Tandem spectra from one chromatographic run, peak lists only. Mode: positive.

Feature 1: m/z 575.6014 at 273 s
strong (>30%): 133.0864 177.1128 221.1385 124.0800 243.1507 199.1253 102.0676 155.0983 146.0941
medium (5-30%): 166.0893 168.1057 287.1794 254.1416 188.1015 265.1632 190.1215 210.1161 309.1932 175.0960 353.2159 219.1223 222.1431 371.2251 415.2531 459.2858 111.0704 256.8243 117.0930

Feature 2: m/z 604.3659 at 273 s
strong (>30%): 177.1116 133.0868 124.0800 102.0672 221.1384 243.1517 265.1665
medium (5-30%): 199.1250 134.0888 175.0942 146.0937 155.0987 276.1565 190.1194 168.1059 144.0781 357.1802 166.0901 397.2393 298.1668 131.0689 285.8436 301.1525 300.1906 287.1700 117.0916 254.1419 309.1921

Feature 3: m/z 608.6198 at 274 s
strong (>30%): 177.1127 133.0869 221.1378 155.0998 102.0670
medium (5-30%): 199.1254 265.1657 243.1510 166.0905 124.0805 146.0931 190.1208 254.1420 168.1067 188.1034 212.1334 144.0764 309.1926 175.0985 353.2187 210.1158 131.0687 397.2422 134.0880 548.3400 271.1703 287.1737 222.1414

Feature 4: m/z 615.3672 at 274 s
strong (>30%): 133.0868 177.1129 221.1383 243.1514 102.0671
medium (5-30%): 265.1629 124.0818 155.0999 199.1236 146.0935 166.0886 134.0911 232.1325 210.1186 188.1027 168.1060 353.2182 178.1156 270.8416 144.0769 190.1219 254.1414 322.1862 309.1915 212.1301 113.0601 276.1532 330.2101

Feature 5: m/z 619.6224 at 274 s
strong (>30%): 177.1125 133.0864 221.1378 199.1246 243.1496
medium (5-30%): 155.0999 265.1646 146.0940 144.0774 188.1035 124.0806 102.0671 166.0891 540.0071 309.1896 257.8136 168.1063 212.1336 254.1421 285.8441 178.1164 210.1169 276.1529 199.0947 175.0991 286.1774 287.1732 239.1469

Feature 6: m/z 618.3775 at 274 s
strong (>30%): 177.1119 133.0861 221.1395 265.1632 199.1244 124.0801
medium (5-30%): 188.1022 146.0936 102.0676 243.1504 155.0987 144.0772 219.1214 166.0905 232.1316 175.0962 309.1888 371.2301 331.2085 168.1064 190.1193 210.1156 301.8430 287.1721 437.2358 353.2141 274.1781 558.0148

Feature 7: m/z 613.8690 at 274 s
strong (>30%): 177.1124 133.0870 221.1396 243.1506 155.0986 199.1254 102.0676 124.0803
medium (5-30%): 168.1067 265.1622 146.0949 309.1901 287.1747 144.0761 254.1415 219.1209 210.1164 175.0956 415.2502 111.0700 166.0892 222.1424 353.2162 190.1223 460.7718 212.1343 327.1994 147.0934

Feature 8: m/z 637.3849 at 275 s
strong (>30%): 133.0864 177.1113 221.1373 155.0987 199.1241 102.0679 243.1520 124.0805
medium (5-30%): 190.1207 265.1634 168.1059 146.0937 144.0755 131.0695 232.1304 270.8365 276.1543 254.1453 295.6927 353.2163 210.1165 309.1910 397.2533 117.0907 256.1697 159.1005 335.2246 272.8267

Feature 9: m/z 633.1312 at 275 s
strong (>30%): 133.0860 177.1117 221.1385 243.1511 199.1255
medium (5-30%): 265.1648 124.0805 168.1074 155.0993 146.0948 309.1919 102.0680 190.1182 175.0948 232.1287 166.0921 210.1199 287.1811 144.0755 117.0913 311.2026 111.0726 178.1147 134.0904 212.1329 164.1045 266.1641 437.3287

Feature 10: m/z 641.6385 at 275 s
strong (>30%): 177.1118 133.0861 221.1394 199.1263 155.0979 243.1511 102.0679 265.1640
medium (5-30%): 146.0950 168.1066 144.0752 111.0729 134.0901 124.0805 166.0888 190.1199 254.1450 353.2124 298.1727 188.1047 301.8376 287.1835 397.2444 309.1919 393.2113 280.1713 283.1736 212.1338

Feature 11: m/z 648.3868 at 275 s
strong (>30%): 177.1126 133.0857 221.1380 102.0669 243.1507 199.1255 265.1642
medium (5-30%): 124.0814 155.0999 166.0890 287.1785 146.0961 353.2159 175.0973 212.1316 219.1217 309.1902 168.1076 317.7035 144.0778 327.2029 188.0993 190.1209 115.0767 256.1638 117.0907 220.8101 450.2758

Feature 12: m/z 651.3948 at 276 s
strong (>30%): 133.0856 177.1117 221.1378 146.0934 102.0676 243.1519 199.1249 155.0983
medium (5-30%): 265.1647 166.0909 124.0802 144.0765 298.1707 212.1322 111.0709 270.8380 188.1022 168.1080 210.1181 331.2022 437.2397 283.1768 232.1285 190.1180 117.0911 234.1480 309.1897 317.7028

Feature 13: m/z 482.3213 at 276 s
strong (>30%): 482.3226
medium (5-30%): 110.0714 156.0769 112.0875 480.3700 109.1024 160.1260 194.1163 177.1171
weak (<5%): 404.2844 480.3183 437.3085 146.0934 480.2202 222.1397 330.1967 166.0882 135.1186 151.1168

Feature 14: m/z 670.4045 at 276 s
strong (>30%): 133.0859 177.1123 102.0675 155.0993 221.1386 146.0954 199.1263 265.1629 124.0819 190.1187 243.1515
medium (5-30%): 168.1057 144.0771 210.1149 188.1034 309.1880 300.1946 113.0575 283.1741 166.0920 276.1524 266.1701 295.6854 161.1174 232.1373 327.2010 314.8687 175.0962

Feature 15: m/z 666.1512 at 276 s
strong (>30%): 133.0857 177.1138 221.1392 124.0805 265.1637 199.1253 243.1495
medium (5-30%): 146.0942 190.1189 102.0670 155.0990 168.1075 212.1332 166.0923 175.0954 353.2176 134.0894 144.0762 232.1300 315.1941 131.0702 287.1764 569.3127 397.2426 241.1338 188.1006 309.1912 285.8468

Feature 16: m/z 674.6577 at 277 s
strong (>30%): 177.1131 133.0856 221.1389 102.0683 199.1253 243.1505 265.1646 146.0938
medium (5-30%): 155.0994 124.0812 353.2170 188.1045 168.1087 178.1167 175.0936 287.1778 144.0773 397.2355 295.6937 617.3796 331.1952 283.1798 276.1572 210.1168 301.1816 117.0910 190.1224 234.1452

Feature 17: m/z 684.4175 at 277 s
strong (>30%): 177.1127 133.0861 199.1245 221.1378 146.0937 243.1529 102.0667
medium (5-30%): 265.1638 124.0826 287.1721 144.0784 222.1415 168.1059 166.0886 117.0894 111.0739 190.1189 155.0980 254.1407 441.2662 285.8502 393.2065 309.1909 188.1068 164.1074 294.1855 283.1751 300.1882

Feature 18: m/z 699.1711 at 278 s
strong (>30%): 133.0865 177.1123
medium (5-30%): 102.0667 243.1519 221.1392 265.1654 124.0810 309.1922 146.0943 199.1253 155.0981 144.0769 117.0923 168.1071 115.0751 210.1151 175.0968 190.1221 222.1425 661.4009 254.1467 134.0901 287.1770 353.2213 232.1292 178.1167 149.0869 244.1555

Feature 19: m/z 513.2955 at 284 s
strong (>30%): 133.0853 177.1113 146.0932 155.0982 124.0806 102.0668
medium (5-30%): 513.2943 168.1058 221.1376 199.1239 190.1201 175.0935 166.0886 265.1655 415.2498 188.1008 243.1485 111.0723 144.0756 134.0891 178.1130 159.1000 283.1705
weak (<5%): 327.2012 210.1147 232.1287 459.2757 174.0682

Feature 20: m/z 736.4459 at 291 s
strong (>30%): 133.0869 177.1135 221.1382 124.0810
medium (5-30%): 265.1651 102.0678 146.0943 155.0995 199.1267 243.1523 168.1080 190.1206 309.1921 234.1483 175.0969 485.2923 144.0773 166.0911 212.1326 353.2196 397.2463 117.0920 287.1780 161.1199 131.0694 188.1045 345.8719 286.1780

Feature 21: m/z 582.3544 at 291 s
strong (>30%): 177.1127 133.0868 221.1397 146.0948 124.0809 168.1078 199.1258 102.0677 155.0999 265.1658
medium (5-30%): 243.1517 190.1198 175.0966 212.1335 309.1927 134.0900 353.2186 178.1164 117.0908 166.0897 232.1314 188.1050 415.2548 219.1240
weak (<5%): 111.0738 159.1039 459.2808 327.2015

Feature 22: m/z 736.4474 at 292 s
strong (>30%): 133.0868 221.1399 124.0810 177.1139 243.1517 199.1246 102.0682 379.2969
medium (5-30%): 146.0942 265.1665 168.1075 309.1917 155.0999 190.1207 144.0781 117.0908 210.1191 131.0706 134.0899 166.0917 212.1337 380.3001 361.2853 287.1801 353.2213 113.0592 723.4433 232.1319

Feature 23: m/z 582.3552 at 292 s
strong (>30%): 133.0869 177.1137 221.1401 155.0998 146.0943 124.0814 199.1270 102.0683
medium (5-30%): 265.1668 168.1081 243.1530 190.1212 188.1037 287.1784 175.0968 144.0772 212.1356 134.0894 254.1436 309.1929 219.1218 178.1155 459.2812 166.0916 232.1302
weak (<5%): 397.2490 301.8447 295.6855

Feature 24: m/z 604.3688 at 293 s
strong (>30%): 177.1135 133.0871 221.1404 146.0945 124.0815 102.0686 199.1263 265.1662 155.0995
medium (5-30%): 243.1527 168.1083 190.1213 309.1924 188.1045 232.1313 371.2317 117.0919 178.1162 144.0761 212.1346 166.0906 287.1786 254.1425 175.0974 397.2440 353.2182 219.1221 131.0721

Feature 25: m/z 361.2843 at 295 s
strong (>30%): 361.2844 359.3267 344.2608
medium (5-30%): 359.2630 245.1889 133.0630 341.2465 273.1856 324.2927 189.0892 129.0689 290.2144 143.0821 153.0692 161.0893 119.0870 341.3185 117.0713 175.0772 187.1519 147.1147 345.2592 162.0957 232.1356 178.0820

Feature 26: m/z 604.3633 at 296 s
strong (>30%): 177.1120 133.0861 124.0790 221.1360 146.0945 168.1066 243.1499 212.1334
medium (5-30%): 265.1658 155.0998 199.1252 190.1228 144.0779 102.0679 397.2440 229.8126 210.1138 166.0920 271.1729 235.8141 309.1939 254.1400 111.0753 178.1150 283.1767 131.0719 349.1781 134.0889

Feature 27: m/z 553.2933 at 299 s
strong (>30%): 553.2928 177.1132 133.0860 146.0928
medium (5-30%): 221.1375 155.0993 243.1510 199.1280 124.0789 188.1073 134.0916 190.1202 149.0220 144.1033 274.1111 131.0700 168.1041 166.0876 183.0726 102.0692 152.0307 193.0503 265.1653 210.1134 331.1877 551.2875 309.1865 117.0662

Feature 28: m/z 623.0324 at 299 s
strong (>30%): 221.1376 133.0858 177.1129 124.0802 146.0940 199.1273 102.0672 265.1648 155.0994
medium (5-30%): 540.0041 243.1518 190.1207 623.0325 168.1074 149.0242 188.1017 117.0912 239.1525 547.3288 166.0913 210.1190 144.0767 309.1922 212.1347 134.0892 219.1206 193.0505 353.2178

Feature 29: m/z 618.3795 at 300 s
strong (>30%): 177.1135 133.0863 221.1376 124.0802 146.0933 265.1660 102.0668
medium (5-30%): 199.1247 155.1003 190.1220 168.1068 157.0504 243.1518 212.1353 188.1042 166.0909 321.0748 298.1664 113.0624 178.1116 232.1333 175.0960 220.8101 256.1638 285.8411 103.0719 149.0239 155.0381

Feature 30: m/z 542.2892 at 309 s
strong (>30%): 162.1129 542.2880
medium (5-30%): 483.2158 163.1164 359.2801 165.0758
weak (<5%): 233.1761 164.1257

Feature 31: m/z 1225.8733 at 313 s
strong (>30%): 373.2775 355.2657 817.5851 818.5883 374.2789
medium (5-30%): 356.2680 819.5886 391.2857
weak (<5%): 375.2808 357.2707 799.5703 337.2531

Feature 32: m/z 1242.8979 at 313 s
strong (>30%): 373.2746 426.3220 834.6100 355.2641 835.6127
medium (5-30%): 817.5814 374.2789 427.3257 391.2860 431.2767 818.5868 836.6146 839.5620 356.2687 799.5682
weak (<5%): 428.3242 375.2838 392.2851 819.5899 800.5719 432.2777 840.5635 430.2609 337.2508 781.5557

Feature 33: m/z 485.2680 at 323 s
strong (>30%): 162.1129
medium (5-30%): 485.2695 163.1146 426.1924
weak (<5%): 103.0409 324.1616 138.0912 190.0216 102.0910 466.2743 431.3103 269.9655 427.2008 164.1188 241.1261 140.0574 158.0302 147.1166

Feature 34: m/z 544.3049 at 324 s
strong (>30%): 162.1126
medium (5-30%): 544.3058 163.1164 485.2343 506.3297 341.1945 507.3377
weak (<5%): 159.1172 413.2603 255.2118 121.1057 177.1256 487.2317 508.3413 505.2804

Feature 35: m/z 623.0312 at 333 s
strong (>30%): 339.2511 623.0263 413.9770
medium (5-30%): 331.9522 274.9374 146.0971 177.1092 351.9671 540.0031 476.9918 333.9463 337.2386 415.9760 393.9711 133.0866 476.0030 221.1370 477.9838 619.3992 188.0999 478.9923 621.3218 265.9586

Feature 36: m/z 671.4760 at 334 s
strong (>30%): 373.2268 671.4769 355.2166
medium (5-30%): 374.2298 337.2036 356.2177 391.2380
weak (<5%): 319.1944 375.2308

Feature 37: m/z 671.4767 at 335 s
strong (>30%): 373.2260 671.4737
medium (5-30%): 355.2161 374.2300 337.2048 356.2180
weak (<5%): 339.2444 375.2278 391.2325 338.2121 155.0950 319.1896

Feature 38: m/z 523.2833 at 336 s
strong (>30%): 464.2106 523.2827
medium (5-30%): 465.2127 362.1798 228.0329 380.1902 466.2087 276.1951 318.1882 381.1917 171.1194 162.1143 166.0850 363.1841
weak (<5%): 230.1863 232.2068 236.0352 336.1968 101.0429 198.0546 169.1079 180.0991 312.0530 364.1818 140.0736 467.2124 163.1171 334.1848

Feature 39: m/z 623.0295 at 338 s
strong (>30%): 623.0339 540.0045 477.9868 455.9865 413.9781 393.9731 475.9954 331.9517 621.3457
medium (5-30%): 620.3491 243.1537 619.3417 133.0862 558.0151 291.9379 177.1104 349.9641 493.9924 289.9427 245.9354 457.9839 391.9784 395.9722 415.9623

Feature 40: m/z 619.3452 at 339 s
strong (>30%): 619.3454 477.9858 540.0043 475.9971 393.9697 177.1148 558.0178 102.0706 287.9398 199.1295
medium (5-30%): 289.9466 413.9748 185.1297 455.9880 415.9777 463.2609

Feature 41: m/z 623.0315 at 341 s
strong (>30%): 623.0312 540.0052 455.9862 475.9918 477.9921 289.9416 413.9770 558.0190 309.9521
medium (5-30%): 457.9845 353.9545 269.9366 373.9671 559.0150 393.9667 331.9556 290.9273 291.9435 245.9394 395.9747 249.2377

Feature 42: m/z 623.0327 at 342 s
strong (>30%): 623.0296 540.0042 393.9706 475.9935 477.9905 411.9878
medium (5-30%): 354.9337 415.9717 336.9467 290.9294 329.9647 311.9465 395.9749 541.0090 289.9513 309.9485

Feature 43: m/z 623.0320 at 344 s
strong (>30%): 623.0305 540.0097 162.1124 558.0182 477.9884 455.9936 331.9542 165.0932 393.9701 353.9614 475.9900 351.9575 457.9830 291.9342 413.9834 621.3773
medium (5-30%): 289.9426 177.1122 221.1386

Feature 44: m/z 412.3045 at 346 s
strong (>30%): 119.0862
medium (5-30%): 412.3044 107.0846 91.0537 135.0799 147.0630 191.1814 163.1106 281.1345 410.3009
weak (<5%): 133.0654 117.0676 129.0594

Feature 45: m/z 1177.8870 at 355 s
strong (>30%): 357.2822 358.2851 785.5961 786.5986 375.2904
medium (5-30%): 787.6001 339.2698 359.2865 393.3008 749.5726 376.2935 767.5816 357.9021
weak (<5%): 750.5731 195.1385 243.2113 340.2721 215.1807 189.1646 175.1491 788.6003 321.2582 768.5833 275.2017 161.1328 247.1701 181.1232 394.3034

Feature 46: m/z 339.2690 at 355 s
strong (>30%): 337.2351
medium (5-30%): 339.2680 321.2614 259.0602 319.2288 324.2857 303.2305

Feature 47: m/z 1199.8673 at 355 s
strong (>30%): 415.2827
medium (5-30%): 807.5740 416.2857 433.2925 808.5789 357.2787 809.5814 434.2941
weak (<5%): 417.2892

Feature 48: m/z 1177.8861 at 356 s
strong (>30%): 357.2816 785.5940 358.2839
medium (5-30%): 786.5959 375.2897 787.5994 339.2689
weak (<5%): 359.2863 393.3009 749.5715 376.2932 767.5801

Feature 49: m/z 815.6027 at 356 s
strong (>30%): 369.2798 387.2900 370.2829
medium (5-30%): 405.2994 388.2912 357.2792 337.2518 423.3102 406.3010 319.2416 213.1656 227.1411 358.2800 371.2843
weak (<5%): 275.2006 338.2557 815.5987 259.1671 389.2951 227.1799 199.1491 424.3131 175.1482 161.1346 419.1922 159.1163 241.1937 209.1331

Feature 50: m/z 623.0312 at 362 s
strong (>30%): 540.0049 623.0322 165.0908 289.9463 558.0109 455.9869 393.9764 413.9712 477.9868 247.9296 287.9474
medium (5-30%): 205.1190 475.9926 269.9338 351.9573 415.9742 411.9756 341.1189 333.9487

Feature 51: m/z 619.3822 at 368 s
strong (>30%): 540.0032 455.9887 331.9619 185.9523 443.3404 351.9584 477.9884 393.9730 177.1161 494.3093 290.9398

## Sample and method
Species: Homo sapiens
Mass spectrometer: maXis
Study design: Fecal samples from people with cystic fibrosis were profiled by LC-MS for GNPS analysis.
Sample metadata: clinical group: cystic fibrosis; material: feces
Project: CF Fecal study
